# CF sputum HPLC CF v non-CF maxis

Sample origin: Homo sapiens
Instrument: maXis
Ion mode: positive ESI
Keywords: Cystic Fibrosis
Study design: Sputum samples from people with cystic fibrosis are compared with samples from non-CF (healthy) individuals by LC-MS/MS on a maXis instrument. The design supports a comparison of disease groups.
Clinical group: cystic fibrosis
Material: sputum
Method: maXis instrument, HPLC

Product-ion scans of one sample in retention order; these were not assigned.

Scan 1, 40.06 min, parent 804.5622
   mass/charge norm. int. [%]
      804.5573             50
      747.4781              6
      746.4831             16
      745.4814             36
      661.5897              6
      622.4832              6
      621.4848             31
      548.3162              6
      362.9360              8
      226.9501              5
      219.8040              5
      184.0728            100
      164.0079              7
      146.9819             34

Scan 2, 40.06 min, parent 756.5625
   mass/charge norm. int. [%]
      699.4625              7
      698.4792             39
      697.4761             38
      574.4879             22
      573.4818             23
      552.5056              7
      551.5086             28
      363.2853              8
      362.2759             15
      361.2701             19
      226.9561              7
      184.0734            100
      164.9921              8
      146.9822             74

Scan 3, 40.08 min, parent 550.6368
   mass/charge norm. int. [%]
      547.3648             68
      523.2960             63
      491.9398             66
      468.4116             56
      419.1824            100
      412.4464             59
      396.4459             63
      396.3786             59
      356.2818             56
      327.1155             56
      325.1169            100
      312.2788             56
      228.8891             59
      135.0826             54

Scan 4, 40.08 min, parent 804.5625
   mass/charge norm. int. [%]
      757.5233             10
      746.4758             43
      745.4824             82
      732.4805              8
      623.5083             10
      622.4901             31
      621.4844             40
      478.3329             10
      430.9050             14
      313.2747             10
      184.0728            100
      164.0100             14
      146.9820             43
      120.9654              8

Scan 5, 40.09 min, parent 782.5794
   mass/charge norm. int. [%]
      782.5707              6
      756.5626              3
      724.4988              2
      723.4935              6
      722.5381              2
      600.4963              2
      599.5018              5
      526.3271              2
      409.1548              2
      388.2917              3
      185.0767             11
      184.0734            100
      146.9825             11

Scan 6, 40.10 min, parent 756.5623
   mass/charge norm. int. [%]
      756.5519             44
      752.5312             10
      699.4883             10
      698.4792             19
      697.4785             38
      573.4847             35
      551.5053             18
      363.2833             12
      362.2771             23
      361.2749             20
      307.3014             10
      184.0733             74
      164.0086             14
      146.9815            100

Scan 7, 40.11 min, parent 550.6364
   mass/charge norm. int. [%]
      550.6285            100
      491.2659              2
      486.0492              1
      481.3487              2
      427.9122              2
      419.1859              3
      401.2571              2
      325.1162              3
      284.2651              2
      257.1399              2
      223.1239              2
      157.1254              2
      119.0883              2
      109.0967              2

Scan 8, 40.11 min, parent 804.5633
   mass/charge norm. int. [%]
      804.5556             91
      749.5029             10
      746.4734             19
      745.4774             57
      623.4854              9
      622.4910             20
      621.4808             36
      409.1530             10
      226.9548             10
      185.0745             18
      184.0735            100
      164.0072             10
      158.9626              8
      146.9814             31

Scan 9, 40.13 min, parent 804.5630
   mass/charge norm. int. [%]
      804.5571             63
      746.4775             27
      745.4791             35
      622.4877             10
      621.4858             34
      599.5031             11
      441.2950             10
      430.9097              8
      387.2864             11
      361.2792              8
      184.0738            100
      164.0070              8
      158.9654             11
      146.9807             37

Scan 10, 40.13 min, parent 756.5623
   mass/charge norm. int. [%]
      756.5522             53
      698.4777             23
      697.4803             39
      574.4813             16
      573.4880             33
      551.5017             13
      392.2967             15
      363.2852             10
      362.2803             12
      361.2729             26
      203.1804             15
      184.0729            100
      164.0106              9
      146.9823             82

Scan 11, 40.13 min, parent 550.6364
   mass/charge norm. int. [%]
      550.6287            100
      547.3667              2
      534.3284              2
      527.5393              2
      470.3246              2
      467.3370              2
      404.0393              2
      383.3350              2
      325.1219              2
      298.3441              2
      260.1711              2
      204.0392              2
      189.0493              2
      167.0721              2

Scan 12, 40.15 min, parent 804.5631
   mass/charge norm. int. [%]
      804.5528             84
      748.5781             10
      747.4906             20
      746.4781             29
      745.4755             83
      666.4730             10
      622.4835             28
      621.4799             23
      441.2394             11
      387.2872             11
      226.9510             18
      184.0729            100
      147.0063             10
      146.9811             37

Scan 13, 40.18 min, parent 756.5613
   mass/charge norm. int. [%]
      756.5518             73
      699.4963              9
      698.4853             22
      697.4833             38
      574.4882             13
      573.4857             26
      551.5043             19
      500.2980              8
      393.2966             11
      362.2776             14
      361.2748             19
      226.9531              9
      184.0744            100
      146.9819             74

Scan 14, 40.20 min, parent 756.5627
   mass/charge norm. int. [%]
      698.4811             21
      697.4795             54
      575.4910             14
      574.4854             19
      573.4868             19
      551.5042             13
      392.2882             10
      362.2759             15
      361.2760             23
      339.2911             10
      307.2961             11
      184.0731             93
      164.0080             12
      146.9810            100

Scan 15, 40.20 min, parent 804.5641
   mass/charge norm. int. [%]
      804.5525             76
      749.5201             10
      747.4789             12
      746.4793             21
      745.4745             75
      622.4843             22
      621.4824             34
      362.9307             10
      228.9644             10
      226.9522             12
      184.0737            100
      164.0079             21
      147.9841             10
      146.9822             19

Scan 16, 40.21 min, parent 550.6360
   mass/charge norm. int. [%]
      550.6291            100
      549.0795              2
      494.1517              2
      355.2830              2
      313.2145              2
      309.1354              2
      282.2338              2
      276.7198              2
      227.1719              2
      227.1299              2
      183.9773              2
      158.9673              2
      146.9797              2
      133.0706              2

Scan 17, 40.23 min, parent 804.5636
   mass/charge norm. int. [%]
      804.5522             90
      757.5100              9
      747.4846             12
      746.4962             23
      745.4768             74
      623.4841             22
      622.4960             18
      621.4857             47
      489.2390             11
      226.9525             10
      185.0752             19
      184.0737            100
      164.0087             10
      146.9816             46

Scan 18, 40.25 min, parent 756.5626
   mass/charge norm. int. [%]
      756.5531             59
      698.4781             20
      697.4808             63
      574.4840             18
      573.4869             42
      551.5034             23
      500.3164             10
      392.2894             14
      362.2765             22
      361.2725             22
      184.0730            100
      164.0113             14
      146.9819             97
      131.0896             11

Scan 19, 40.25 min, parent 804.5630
   mass/charge norm. int. [%]
      802.5548             10
      756.5533             10
      748.4999             11
      746.4877             28
      745.4757             40
      625.5210             11
      624.5016             12
      622.4865             28
      621.4821             55
      500.3214             11
      184.0728            100
      173.1498             11
      146.9810             50
      146.8977             11

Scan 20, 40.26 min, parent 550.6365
   mass/charge norm. int. [%]
      546.4811             63
      487.4084             80
      420.1823             53
      419.2251             53
      419.1966             88
      411.2845            100
      349.2314             78
      314.2107             80
      298.3425             65
      270.2364             58
      266.2541             58
      263.1972             58
      257.1301             53
      155.1057             53

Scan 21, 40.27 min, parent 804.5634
   mass/charge norm. int. [%]
      804.5549             90
      746.5021             22
      746.4695             26
      745.4811             33
      622.4910             18
      621.4857             47
      599.5071             11
      391.2419              9
      362.9258             15
      311.2258             11
      226.9523             14
      186.0759              9
      184.0725            100
      146.9816             39

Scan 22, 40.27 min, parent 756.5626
   mass/charge norm. int. [%]
      753.5646             10
      698.4777             21
      697.4767             47
      575.4982             10
      574.4847             12
      573.4872             28
      551.5025             20
      500.3122              9
      441.2368             11
      363.2770              9
      362.2757             16
      361.2725             14
      184.0731            100
      146.9819             78

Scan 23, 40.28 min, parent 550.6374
   mass/charge norm. int. [%]
      515.5615             38
      467.0874             40
      400.2634             44
      336.2654             36
      329.2029             35
      325.1164            100
      313.2177             47
      283.2768             36
      274.1791             44
      261.1434             35
      257.1333             44
      209.0564             38
      176.9983             53
      140.0822             69

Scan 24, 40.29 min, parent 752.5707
   mass/charge norm. int. [%]
      698.4844             13
      697.4776             38
      573.4831             24
      551.4974             15
      409.1544             13
      392.2924             38
      363.2829             15
      362.2793             28
      361.2735            100
      307.3017             15
      203.1772             15
      184.0736             56
      164.0095             24
      146.9807             51

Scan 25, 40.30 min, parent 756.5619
   mass/charge norm. int. [%]
      698.4874             20
      697.4768             47
      574.4885             19
      573.4821             42
      551.4993             19
      500.3069             10
      418.3080              7
      363.2884              7
      361.2751             24
      185.0779              7
      184.0727            100
      164.0094              7
      147.9879              8
      146.9814             77

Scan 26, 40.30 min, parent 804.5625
   mass/charge norm. int. [%]
      804.5535             46
      747.4816             10
      746.4795             16
      745.4740             43
      623.4933             10
      622.4865             23
      621.4821             44
      599.5172              6
      548.3182              8
      388.2980              7
      184.0733            100
      164.0094              6
      146.9816             33
      120.9666              7

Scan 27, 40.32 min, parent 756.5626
   mass/charge norm. int. [%]
      699.4905              9
      698.4808             24
      697.4807             37
      575.4811              9
      574.4891             14
      573.4880             33
      552.5019              9
      362.2773             13
      361.2720             21
      308.3041             10
      226.9521             12
      184.0728            100
      164.0089             12
      146.9822             78

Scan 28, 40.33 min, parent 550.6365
   mass/charge norm. int. [%]
      550.6287            100
      547.5993              3
      447.2916              3
      349.2187              3
      325.1158              7
      313.2228              3
      296.3285              3
      291.2222              3
      260.1760              4
      222.1864              3
      199.0921              4
      183.1692              3
      172.9799              3
      135.0742              3

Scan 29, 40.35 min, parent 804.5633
   mass/charge norm. int. [%]
      802.5672             13
      782.5623             10
      748.5620              9
      747.4846             18
      746.4793             37
      745.4763             55
      622.4943             24
      621.4846             51
      599.4955             11
      334.3324             10
      185.0802             12
      184.0727            100
      164.0068              9
      146.9801             65

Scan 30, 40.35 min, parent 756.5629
   mass/charge norm. int. [%]
      756.5517             66
      699.4780              8
      698.4843             28
      697.4787             52
      574.4898             13
      573.4861             28
      551.5053             16
      441.2374             19
      362.2778              9
      361.2720             28
      307.2977              8
      226.9493             10
      184.0734            100
      146.9821             98

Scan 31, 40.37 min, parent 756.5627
   mass/charge norm. int. [%]
      698.4767             23
      697.4763             52
      574.4799             16
      573.4821             34
      551.5042             14
      362.2740             16
      361.2738             12
      307.3012              8
      239.2371              7
      226.9541              9
      185.0791              8
      184.0738             72
      164.0078             17
      146.9818            100

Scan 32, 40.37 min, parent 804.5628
   mass/charge norm. int. [%]
      804.5509             82
      758.5253              9
      749.5048             10
      747.4908             10
      746.4790             23
      745.4778             62
      622.4850             26
      621.4825             57
      500.3183              8
      184.0730            100
      164.0073             17
      146.9815             42
      120.9660             13
      107.0855             13

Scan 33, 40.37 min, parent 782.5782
   mass/charge norm. int. [%]
      782.5712             12
      724.4966              6
      723.4937              6
      599.5014              6
      389.3034              3
      338.2699              2
      186.0712              2
      185.0778             10
      184.0730            100
      146.9826             10

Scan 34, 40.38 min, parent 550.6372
   mass/charge norm. int. [%]
      550.6293            100
      548.3541              4
      492.2487              4
      473.3991              4
      433.3619              4
      392.3162              4
      349.2120              9
      345.2162              4
      325.1240             13
      315.2300              4
      270.2429              5
      242.1604              4
      158.9623              4
       95.0893              4

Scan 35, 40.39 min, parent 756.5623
   mass/charge norm. int. [%]
      699.4902              6
      698.4824             23
      697.4797             47
      574.4875             13
      573.4843             36
      552.5024              7
      551.5011             24
      363.2817              8
      362.2778             26
      361.2743             22
      184.0735            100
      164.0078             15
      147.9901              6
      146.9811             98

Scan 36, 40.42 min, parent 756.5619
   mass/charge norm. int. [%]
      756.5530             60
      698.4849             27
      697.4810             44
      575.4932              8
      574.4946             12
      573.4836             23
      551.5031             16
      362.2755             21
      361.2758             26
      349.2163             12
      184.0735             54
      164.0060             14
      147.9856              8
      146.9822            100

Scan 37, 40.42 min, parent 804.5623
   mass/charge norm. int. [%]
      804.5507             63
      746.4846             32
      745.4742             44
      622.4927             19
      621.4846             32
      548.3130              9
      478.3261             11
      446.8839              9
      441.2316              8
      313.2734              8
      185.0795             12
      184.0732            100
      164.0082             18
      146.9807             32

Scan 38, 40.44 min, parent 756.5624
   mass/charge norm. int. [%]
      699.4910             10
      698.4866             26
      697.4774             43
      574.4932             10
      573.4838             34
      551.5012             20
      362.2768             22
      361.2729             24
      265.2542              8
      226.9483              9
      185.0723              8
      184.0736             94
      164.0096             12
      146.9815            100

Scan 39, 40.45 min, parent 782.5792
   mass/charge norm. int. [%]
      782.5686             11
      756.5856              2
      724.4919              3
      723.4882              3
      409.1553              2
      339.2877              3
      185.0771              6
      184.0736            100
      146.9808             11
      104.1043              2

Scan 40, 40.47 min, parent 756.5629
   mass/charge norm. int. [%]
      698.4816             23
      697.4799             50
      574.4854             12
      573.4835             45
      551.5044             14
      485.1833             12
      392.2846             12
      362.2737             22
      361.2741             27
      349.2111             12
      226.9547             13
      184.0734            100
      164.0091             13
      146.9823             86

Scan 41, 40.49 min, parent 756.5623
   mass/charge norm. int. [%]
      756.5535             58
      698.4785             18
      697.4797             50
      574.4841             13
      573.4858             33
      551.4999             20
      362.2797             20
      361.2762             13
      349.2099             17
      339.2899             12
      226.9491             20
      184.0729            100
      164.0110              7
      146.9820             77

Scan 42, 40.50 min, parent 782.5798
   mass/charge norm. int. [%]
      780.5419              2
      723.4996              6
      721.4849              3
      639.5639              3
      599.4965              6
      578.5564              2
      573.5009              2
      388.2947              3
      387.2908              4
      362.2739              2
      337.2712              3
      185.0762              9
      184.0739            100
      146.9819             17

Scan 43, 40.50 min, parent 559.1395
   mass/charge norm. int. [%]
      559.1338            100
      557.4448              7
      500.3247              8
      499.3171             17
      480.2892              7
      296.8576              8
      284.2952              8
      273.1104              8
      226.9503             15
      223.1090              7
      214.0912              8
      209.0853              8
      167.9804              6
      104.1059              6

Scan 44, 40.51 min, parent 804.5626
   mass/charge norm. int. [%]
      747.4901              8
      746.4755              9
      745.4836             36
      625.5023              6
      622.4900              7
      621.4841             35
      599.5064              7
      430.9132              8
      362.9167              6
      226.9498             14
      185.0767              6
      184.0738            100
      164.0079             11
      146.9818             23

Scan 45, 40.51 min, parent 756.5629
   mass/charge norm. int. [%]
      699.4827             13
      698.4761             29
      697.4785             34
      574.4889             15
      573.4834             32
      551.5057             12
      393.2956             12
      363.2900             15
      362.2777             12
      361.2729             24
      349.2153             22
      226.9525             13
      184.0737            100
      146.9815             74

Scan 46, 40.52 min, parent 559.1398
   mass/charge norm. int. [%]
      557.2940             60
      543.3925             60
      499.3192            100
      444.2191             60
      357.1533             58
      301.3343             55
      301.2964             60
      285.1070             63
      277.1137             58
      273.1794             60
      250.2745             75
      168.0680             58
      146.9847             58
      104.1049             88

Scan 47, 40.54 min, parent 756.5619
   mass/charge norm. int. [%]
      756.5541             39
      698.4763             17
      697.4756             44
      574.4875             13
      573.4862             34
      552.5027              8
      551.5022             10
      500.3158             10
      485.1881             12
      362.2761             12
      361.2734             24
      184.0732            100
      158.9631              8
      146.9820             59

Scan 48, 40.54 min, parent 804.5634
   mass/charge norm. int. [%]
      804.5533             39
      800.5739              9
      775.5941              9
      747.4764             10
      746.4810             21
      745.4783             34
      622.4852             18
      621.4881             36
      599.4948              9
      385.2843              8
      362.9263             11
      226.9499             11
      184.0729            100
      146.9832             16

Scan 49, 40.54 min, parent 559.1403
   mass/charge norm. int. [%]
      520.4944             42
      501.3556             44
      497.3438             40
      339.2483             52
      337.1778             46
      309.1777             44
      273.1796             48
      265.2594             50
      264.2630             40
      226.9488            100
      216.9227             44
      158.9349             42
      146.9856             48
      104.1081             85

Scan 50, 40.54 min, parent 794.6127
   mass/charge norm. int. [%]
      794.6024             38
      792.5648              9
      791.5537              9
      737.5403             20
      736.5328             16
      735.5327             34
      732.5008              9
      725.5533              9
      589.5627             13
      226.9520             10
      185.0756              9
      184.0741            100
      164.0081             11
      146.9818             30

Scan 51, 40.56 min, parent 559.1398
   mass/charge norm. int. [%]
      544.3709             51
      526.3391             56
      520.5125             59
      499.3162             88
      455.3124             49
      425.2104             51
      366.2735             61
      315.2232             59
      300.3206             51
      282.2808             51
      249.1498             51
      221.0795             63
      214.0767             51
      104.1062            100

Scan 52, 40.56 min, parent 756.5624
   mass/charge norm. int. [%]
      756.5549             52
      698.4871             16
      697.4761             53
      574.4857             19
      573.4836             28
      551.5054             12
      417.2007             14
      362.2759             21
      361.2748             29
      349.2091             21
      226.9521             16
      185.0780             11
      184.0727            100
      146.9810             95

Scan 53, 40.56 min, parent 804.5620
   mass/charge norm. int. [%]
      804.5562             86
      801.5742             14
      748.5557             16
      747.5041             27
      746.4811             45
      745.4761             57
      622.4874             15
      621.4856             42
      362.9275             17
      226.9566             19
      185.0804             17
      184.0737            100
      158.9650             13
      146.9794             24

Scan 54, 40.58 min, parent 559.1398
   mass/charge norm. int. [%]
      559.1317            100
      535.9056              3
      506.5368              3
      501.2795              3
      297.2824              4
      287.0101              3
      280.7728              4
      228.0147              3
      216.9221              3
      158.9507              3
      146.9845              3
      125.0024              3
      104.1072              7
       98.0983              3

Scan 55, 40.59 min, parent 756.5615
   mass/charge norm. int. [%]
      756.5533             48
      698.4807             11
      697.4799             43
      574.4941             21
      573.4840             30
      552.5110             13
      551.5030             21
      441.2383             13
      362.2778             15
      361.2752             12
      349.2101             13
      226.9511             11
      184.0740            100
      146.9822             85

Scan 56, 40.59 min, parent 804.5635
   mass/charge norm. int. [%]
      804.5515             48
      747.4965             13
      746.4811             17
      745.4810             34
      623.5059             16
      622.4849             17
      621.4890             42
      599.5023              7
      477.1223              6
      387.2800             11
      226.9457              8
      184.0728            100
      164.0073              7
      146.9814             27

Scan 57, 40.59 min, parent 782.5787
   mass/charge norm. int. [%]
      782.5676             10
      723.4974              5
      599.5013              3
      577.5100              3
      393.2923              3
      389.3042              2
      388.2954              3
      387.2868              5
      362.9287              4
      186.0793              2
      185.0779             11
      184.0740            100
      158.9674              3
      146.9809             11

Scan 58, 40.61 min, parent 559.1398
   mass/charge norm. int. [%]
      559.1314            100
      549.0797              2
      500.3172              3
      499.3473              2
      499.3062              5
      498.0841              2
      473.4035              2
      428.6525              2
      425.0912              2
      321.2012              2
      285.0028              2
      227.0401              2
      146.9808              2
      104.1043              4

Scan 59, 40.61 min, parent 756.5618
   mass/charge norm. int. [%]
      698.4799             24
      697.4775             45
      574.4886             17
      573.4847             47
      551.4994             13
      362.2777             21
      361.2736             35
      349.2141             12
      307.2935             14
      226.9461             12
      184.0725             92
      164.0093             18
      158.9635             12
      146.9829            100

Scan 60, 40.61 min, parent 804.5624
   mass/charge norm. int. [%]
      804.5539             74
      746.4745             35
      745.4756             73
      663.5946             16
      622.4813             42
      621.4849             53
      478.3228             18
      430.9070             16
      385.2663             24
      226.9502             20
      185.0745             15
      184.0739            100
      164.0103             14
      146.9828             38
